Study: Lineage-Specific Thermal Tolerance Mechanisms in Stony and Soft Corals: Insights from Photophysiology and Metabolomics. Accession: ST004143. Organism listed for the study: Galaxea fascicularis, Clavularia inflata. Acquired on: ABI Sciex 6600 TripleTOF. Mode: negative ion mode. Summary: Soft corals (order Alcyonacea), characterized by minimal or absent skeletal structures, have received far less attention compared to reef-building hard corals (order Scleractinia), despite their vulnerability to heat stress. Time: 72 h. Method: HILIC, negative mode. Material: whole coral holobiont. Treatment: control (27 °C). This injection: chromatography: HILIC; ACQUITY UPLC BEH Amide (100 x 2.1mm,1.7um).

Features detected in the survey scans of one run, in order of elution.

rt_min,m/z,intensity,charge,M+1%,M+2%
2.18,361.182,2.5e3,-,-,-
2.18,224.100,2.4e3,-,-,-
2.18,789.541,2.3e3,-,-,-
2.19,717.256,9.8e3,1,29,-
2.19,763.532,8.8e3,-,-,-
2.19,277.106,8.8e3,-,-,-
2.19,339.200,6.6e3,-,-,-
2.19,606.271,5.4e3,-,-,-
2.19,239.127,4.0e3,-,-,-
2.19,835.520,3.9e3,-,-,-
2.19,996.545,3.5e3,-,-,-
2.19,477.275,2.6e3,-,-,-
2.20,684.262,2.9e4,1,35,13
2.20,422.974,2.1e4,1,12,-
2.20,796.556,2.0e4,1,52,-
2.20,577.241,1.5e4,1,30,-
2.20,582.395,1.2e4,-,-,-
2.20,265.108,7.3e3,-,-,-
2.20,544.280,7.0e3,-,-,-
2.20,309.074,6.6e3,-,-,-
2.20,463.297,5.5e3,-,-,-
2.20,545.285,5.4e3,-,-,-
2.20,304.092,5.1e3,-,-,-
2.20,325.190,3.3e3,-,-,-
2.20,793.581,2.2e3,-,-,-
2.21,936.572,4.3e4,1,64,33
2.21,311.044,2.6e4,1,19,-
2.21,541.261,1.8e4,1,34,-
2.21,1020.553,1.7e4,1,52,-
2.21,955.539,1.5e4,1,64,-
2.21,144.012,1.1e4,-,-,-
2.21,1015.557,1.1e4,1,65,-
2.21,243.043,1.1e4,-,-,-
2.21,939.561,9.3e3,-,-,-
2.21,579.260,9.0e3,-,-,-
2.21,960.578,8.0e3,1,52,-
2.21,581.292,6.4e3,-,-,-
2.21,862.551,6.3e3,-,-,-
2.21,575.251,3.2e3,-,-,-
2.21,239.060,3.0e3,-,-,-
2.21,699.355,3.0e3,-,-,-
2.21,807.490,2.5e3,-,-,-
2.21,971.533,2.5e3,-,-,-
2.21,227.200,2.2e3,-,-,-
2.22,218.066,3.9e4,1,12,-
2.22,968.712,1.6e4,1,71,39
2.22,174.040,1.1e4,-,-,-
2.22,994.536,1.0e4,-,-,-
2.22,558.395,6.6e3,-,-,-
2.22,251.100,6.2e3,-,-,-
2.22,906.573,4.6e3,-,-,-
2.22,971.698,3.2e3,-,-,-
2.22,199.058,3.1e3,-,-,-
2.22,964.698,2.9e3,-,-,-
2.22,601.274,2.8e3,-,-,-
2.23,543.277,2.2e4,-,-,-
2.23,933.574,2.0e4,1,33,25
2.23,997.550,1.7e4,1,58,-
2.23,556.380,1.6e4,1,41,-
2.23,908.593,7.8e3,-,-,-
2.23,848.573,4.1e3,1,71,-
2.23,954.677,2.9e3,-,-,-
2.23,603.297,2.2e3,-,-,-
2.23,295.093,2.2e3,-,-,-
2.25,991.556,2.0e4,1,59,-
2.25,141.055,6.5e3,-,-,-
2.25,532.380,4.6e3,-,-,-
2.25,922.555,4.3e3,-,-,-
2.25,885.632,4.2e3,-,-,-
2.26,309.132,3.3e4,1,20,-
2.26,878.620,2.3e4,1,56,-
2.26,776.556,2.2e4,1,56,-
2.26,171.102,2.0e4,1,9,-
2.26,710.520,1.0e4,-,-,-
2.26,774.538,9.2e3,1,50,-
2.26,904.590,9.2e3,1,50,-
2.26,536.305,7.0e3,-,-,-
2.26,407.153,6.4e3,-,-,-
2.26,906.618,5.9e3,-,-,-
2.26,818.562,5.7e3,-,-,-
2.26,909.561,4.3e3,-,-,-
2.26,929.520,4.3e3,-,-,-
2.26,765.554,4.2e3,-,-,-
2.26,837.592,4.1e3,-,-,-
2.26,989.543,3.5e3,-,-,-
2.26,876.610,3.4e3,-,-,-
2.26,758.491,3.0e3,-,-,-
2.26,891.589,2.3e3,-,-,-
2.27,882.650,3.6e4,1,49,31
2.27,746.508,3.2e4,1,50,-
2.27,880.631,2.2e4,1,45,-
2.27,892.600,1.7e4,1,61,-
2.27,894.613,1.4e4,1,46,-
2.27,921.556,8.6e3,1,53,-
2.27,822.563,6.8e3,1,49,-
2.27,939.599,6.6e3,1,73,-
2.27,748.147,4.7e3,-,-,-
2.27,147.029,4.5e3,-,-,-
2.27,99.008,4.0e3,-,-,-
2.27,924.659,3.9e3,1,43,-
2.27,508.302,3.5e3,-,-,-
2.27,610.331,2.8e3,-,-,-
2.27,962.603,2.7e3,-,-,-
2.27,938.589,2.5e3,-,-,-
2.28,736.525,3.5e4,1,45,25
2.28,896.633,3.5e4,1,57,31
2.28,696.504,3.3e4,1,45,14
2.28,899.615,6.0e3,-,-,-
2.28,836.568,4.8e3,-,-,-
2.28,969.522,3.9e3,1,67,-
2.28,785.501,2.4e3,-,-,-
2.29,911.569,1.2e4,1,64,25
2.29,720.207,7.7e3,1,45,-
2.29,734.509,5.5e3,-,-,-
2.29,709.509,5.0e3,-,-,-
2.29,735.520,4.4e3,-,-,-
2.29,496.132,3.3e3,-,-,-
2.29,730.459,2.9e3,-,-,-
2.29,1096.615,2.8e3,-,-,-
2.29,822.435,2.8e3,-,-,-
2.29,138.055,2.5e3,-,-,-
2.29,942.598,2.4e3,-,-,-
2.30,780.584,3.9e4,1,41,15
2.30,804.551,2.6e4,1,34,-
2.30,766.562,1.6e4,1,24,-
2.30,681.480,1.1e4,1,44,-
2.30,788.516,1.1e4,1,42,-
2.30,707.498,8.8e3,1,61,-
2.30,926.641,5.4e3,1,53,-
2.30,371.098,4.4e3,-,-,-
2.30,791.534,4.2e3,-,-,-
2.30,922.652,4.2e3,-,-,-
2.30,927.574,3.4e3,1,71,-
2.30,510.168,2.5e3,-,-,-
2.30,288.115,2.5e3,-,-,-
2.31,813.568,2.6e4,-,-,-
2.31,619.368,1.5e4,-,-,-
2.31,810.564,1.3e4,1,61,-
2.31,862.587,1.3e4,1,32,-
2.31,871.592,1.1e4,1,62,-
2.31,823.955,4.8e3,1,44,-
2.31,793.555,4.5e3,-,-,-
2.31,936.666,4.4e3,-,-,-
2.32,838.562,4.1e4,1,53,-
2.32,861.597,2.6e4,-,-,-
2.32,794.565,1.9e4,1,55,-
2.32,764.535,9.5e3,-,-,-
2.32,784.561,8.2e3,1,48,-
2.32,836.557,7.0e3,1,81,-
2.32,641.497,4.7e3,-,-,-
2.32,782.530,4.3e3,-,-,-
2.32,373.069,3.6e3,-,-,-
2.32,679.465,2.4e3,-,-,-
2.33,160.043,1.8e4,-,-,-
2.33,768.529,5.0e3,1,49,-
2.33,431.163,3.8e3,-,-,-
2.33,673.489,2.9e3,-,-,-
2.33,607.366,2.7e3,-,-,-
2.34,798.559,4.5e4,1,50,-
2.34,657.493,4.4e4,1,39,14
2.34,593.353,4.0e4,1,32,9
2.34,831.604,3.9e4,-,-,-
2.34,844.598,3.7e4,1,49,37
2.34,353.231,3.0e4,1,22,-
2.34,521.284,1.8e4,1,26,-
2.34,809.579,1.2e4,-,-,-
2.34,740.512,8.4e3,-,-,-
2.34,671.508,6.5e3,1,39,-
2.34,739.509,4.6e3,-,-,-
2.34,728.553,4.0e3,-,-,-
2.34,872.623,3.9e3,-,-,-
2.35,613.226,2.9e4,1,51,27
2.35,527.251,2.7e4,1,27,-
2.35,187.053,2.0e4,-,-,-
2.35,607.180,9.4e3,1,53,41
2.35,605.352,8.3e3,1,46,-
2.35,847.593,6.5e3,1,55,-
2.35,821.565,5.0e3,-,-,-
2.35,742.527,4.5e3,-,-,-
2.35,669.492,4.3e3,-,-,-
2.35,655.514,4.1e3,-,-,-
2.35,479.275,3.2e3,-,-,-
2.35,342.124,3.0e3,-,-,-
2.36,806.584,3.3e4,1,50,44
2.36,886.614,3.7e3,-,-,-
2.36,730.571,3.1e3,-,-,-
2.36,702.452,3.0e3,1,49,-
2.36,245.090,2.9e3,-,-,-
2.36,934.559,2.9e3,-,-,-
2.36,945.525,2.9e3,-,-,-
2.36,500.173,2.6e3,-,-,-
2.36,480.296,2.6e3,-,-,-
2.36,452.284,2.4e3,-,-,-
2.36,197.028,2.3e3,-,-,-
2.36,355.244,2.2e3,-,-,-
2.36,370.107,2.2e3,-,-,-
2.38,790.557,4.3e4,1,48,34
2.38,776.575,2.4e4,1,41,-
2.38,494.320,8.6e3,-,-,-
2.38,793.542,7.4e3,-,-,-
2.38,670.207,5.4e3,1,35,-
2.38,762.555,3.7e3,-,-,-
2.38,325.195,3.2e3,-,-,-
2.38,497.284,2.4e3,-,-,-
2.38,134.046,2.2e3,-,-,-
2.39,244.080,6.7e3,-,-,-
2.39,788.537,5.7e3,1,48,-
2.39,578.335,3.9e3,-,-,-
2.39,785.545,3.9e3,-,-,-
2.39,236.991,3.6e3,-,-,-
2.39,252.134,3.5e3,-,-,-
2.39,560.301,3.3e3,-,-,-
2.40,582.373,1.4e4,1,27,-
2.40,604.261,6.5e3,-,-,-
2.40,466.314,4.6e3,-,-,-
2.40,338.135,4.3e3,-,-,-
2.40,122.975,3.1e3,-,-,-
2.40,336.117,2.9e3,-,-,-
2.40,60.017,2.7e3,-,-,-
2.40,647.365,2.5e3,-,-,-
2.41,155.082,4.3e4,1,8,-
2.41,772.508,3.5e4,1,40,-
2.41,242.069,3.5e4,1,10,-
2.41,128.071,3.0e4,1,7,-
2.41,430.132,1.8e4,1,23,-
2.41,483.268,1.0e4,-,-,-
2.41,493.128,7.2e3,-,-,-
2.41,245.044,6.6e3,-,-,-
2.41,141.016,5.7e3,-,-,-
2.41,237.085,4.6e3,-,-,-
2.41,202.027,4.4e3,-,-,-
2.41,436.097,3.3e3,-,-,-
2.41,770.497,3.2e3,-,-,-
2.41,174.992,2.9e3,-,-,-
2.41,240.053,2.5e3,-,-,-
2.42,182.047,2.3e4,-,-,-
2.42,254.069,2.2e4,-,-,-
2.42,714.374,7.5e3,1,32,-
2.42,738.336,6.9e3,1,41,-
2.42,194.048,6.5e3,-,-,-
2.42,305.086,5.9e3,-,-,-
2.42,244.049,3.8e3,-,-,-
2.42,587.499,3.3e3,-,-,-
2.43,858.587,1.4e4,-,-,-
2.43,590.253,4.9e3,-,-,-
2.43,1072.582,4.5e3,1,88,-
2.43,627.280,4.3e3,-,-,-
2.43,1113.639,2.9e3,-,-,-
2.43,763.267,2.7e3,-,-,-
2.43,433.182,2.6e3,-,-,-
2.44,744.477,2.4e4,1,46,-
2.44,964.677,8.9e3,-,-,-
2.44,774.522,8.4e3,1,35,-
2.44,651.377,8.3e3,1,39,-
2.44,568.394,8.2e3,1,30,-
2.44,559.469,3.1e3,-,-,-
2.44,255.069,2.8e3,-,-,-
2.44,619.280,2.6e3,-,-,-
2.45,983.566,2.0e4,1,62,-
2.45,509.284,1.2e4,1,24,-
2.45,1009.580,1.2e4,1,75,-
2.45,627.206,1.0e4,1,46,-
2.45,699.355,9.2e3,-,-,-
2.45,961.575,8.0e3,1,41,-
2.45,848.562,7.3e3,-,-,-
2.45,96.960,4.2e3,-,-,-
2.45,629.212,4.1e3,-,-,-
2.45,978.657,4.0e3,-,-,-
2.45,352.219,3.0e3,-,-,-
2.45,584.133,2.6e3,-,-,-
2.46,180.032,3.4e4,1,8,-
2.46,218.024,1.6e4,-,-,-
2.46,862.607,1.4e4,1,41,-
2.46,1069.603,1.3e4,1,62,38
2.46,802.547,1.2e4,1,43,-
2.46,374.105,1.1e4,-,-,-
2.46,830.577,1.1e4,1,49,-
2.46,605.289,9.8e3,1,34,-
2.46,226.032,4.9e3,-,-,-
2.46,232.022,3.1e3,-,-,-
2.46,819.560,2.7e3,-,-,-
2.46,413.239,2.7e3,-,-,-
2.46,240.133,2.6e3,-,-,-
2.46,607.305,2.4e3,-,-,-
2.47,936.648,2.7e4,1,50,20
2.47,912.603,2.4e4,1,53,48
2.47,1176.581,1.2e4,1,61,64
2.47,438.270,1.1e4,1,25,-
2.47,1177.581,8.3e3,1,95,43
2.47,499.273,8.1e3,1,34,-
2.47,287.066,8.1e3,1,18,-
2.47,230.024,7.3e3,-,-,-
2.47,220.021,5.8e3,-,-,-
2.47,950.627,5.7e3,-,-,-
2.47,746.489,4.8e3,-,-,-
2.47,609.310,4.4e3,-,-,-
2.47,1150.568,4.1e3,1,58,78
2.47,378.994,4.0e3,-,-,-
2.47,312.068,4.0e3,-,-,-
2.47,330.080,3.9e3,-,-,-
2.47,1174.574,3.5e3,-,-,-
2.47,616.219,3.0e3,-,-,-
2.47,319.081,3.0e3,-,-,-
2.47,391.208,2.9e3,-,-,-
2.47,681.344,2.8e3,-,-,-
2.47,537.484,2.8e3,-,-,-
2.47,359.086,2.6e3,-,-,-
2.47,389.204,2.5e3,-,-,-
2.47,195.809,2.4e3,-,-,-
2.49,466.109,3.4e4,1,20,37
2.49,804.540,1.5e4,1,36,20
2.49,268.092,9.5e3,-,-,-
2.49,495.437,8.8e3,-,-,-
2.49,530.142,7.6e3,-,-,-
2.49,698.552,6.5e3,1,34,-
2.49,926.581,6.1e3,-,-,-
2.49,655.189,5.4e3,-,-,-
2.49,1188.581,4.5e3,-,-,-
2.49,224.102,4.0e3,-,-,-
2.49,337.095,2.7e3,-,-,-
2.49,740.598,2.3e3,-,-,-
2.50,1043.587,2.4e4,1,61,-
2.50,284.123,9.8e3,-,-,-
2.50,835.581,5.2e3,-,-,-
2.50,674.505,3.5e3,-,-,-
2.50,484.271,3.5e3,-,-,-
2.50,752.541,2.9e3,-,-,-
2.50,472.250,2.9e3,-,-,-
2.50,928.575,2.5e3,-,-,-
2.50,591.217,2.2e3,-,-,-
2.51,211.060,4.2e4,-,-,-
2.51,481.253,1.6e4,1,23,-
2.51,336.202,8.6e3,-,-,-
2.51,798.534,8.0e3,1,42,-
2.51,224.031,7.2e3,-,-,-
2.51,1003.557,6.7e3,-,-,-
2.51,560.314,6.2e3,-,-,-
2.51,1029.573,5.1e3,1,73,-
2.51,712.567,4.7e3,-,-,-
2.51,381.189,4.2e3,-,-,-
2.51,230.137,4.2e3,-,-,-
2.51,896.608,3.3e3,-,-,-
2.51,257.112,3.1e3,-,-,-
2.51,554.337,2.8e3,-,-,-
2.52,452.244,1.6e4,-,-,-
2.52,593.232,8.1e3,-,-,-
2.52,509.453,7.4e3,-,-,-
2.52,780.520,7.3e3,-,-,-
2.52,467.406,7.0e3,-,-,-
2.52,595.239,4.4e3,-,-,-
2.52,530.173,3.9e3,-,-,-
2.52,387.190,3.6e3,-,-,-
2.52,369.222,3.5e3,-,-,-
2.52,1081.532,3.3e3,1,79,-
2.52,724.500,3.2e3,-,-,-
2.52,554.342,3.0e3,-,-,-
2.52,682.453,3.0e3,-,-,-
2.52,368.213,2.8e3,-,-,-
2.52,517.128,2.5e3,-,-,-
2.52,484.132,2.5e3,-,-,-
2.52,688.523,2.5e3,-,-,-
2.52,646.478,2.4e3,-,-,-
2.52,363.179,2.3e3,-,-,-
2.53,427.183,4.4e4,1,23,38
2.53,559.299,2.7e4,-,-,-
2.53,451.226,2.2e4,-,-,-
2.53,1051.483,2.0e4,1,56,83
2.53,1083.546,1.3e4,1,57,32
2.53,846.581,1.0e4,1,40,-
2.53,581.293,8.1e3,1,24,-
2.53,463.159,7.7e3,1,29,70
2.53,499.151,5.9e3,1,46,-
2.53,670.183,5.4e3,3,74,-
2.53,1049.471,5.3e3,1,51,-
2.53,445.180,5.3e3,-,-,-
2.53,1067.454,4.8e3,-,-,-
2.53,1103.425,4.0e3,1,56,97
2.53,988.348,3.7e3,-,-,-
2.53,700.359,3.7e3,-,-,-
2.53,1089.447,3.6e3,1,71,-
2.53,397.182,2.4e3,-,-,-
2.53,403.185,2.4e3,-,-,-
2.53,1109.439,2.2e3,-,-,-
2.54,979.514,3.7e4,1,64,66
2.54,990.355,1.3e4,1,25,-
2.54,361.173,8.3e3,-,-,-
2.54,664.449,7.7e3,-,-,-
2.54,673.340,4.9e3,-,-,-
2.54,409.078,4.4e3,-,-,-
2.54,1069.466,4.0e3,-,-,-
2.54,580.269,3.7e3,-,-,-
2.54,410.116,3.4e3,-,-,-
2.54,379.178,3.0e3,-,-,-
2.54,615.239,3.0e3,-,-,-
2.54,1088.455,2.9e3,-,-,-
2.54,501.253,2.9e3,-,-,-
2.54,218.009,2.9e3,-,-,-
2.54,322.099,2.9e3,-,-,-
2.54,1111.439,2.4e3,-,-,-
2.54,393.222,2.3e3,-,-,-
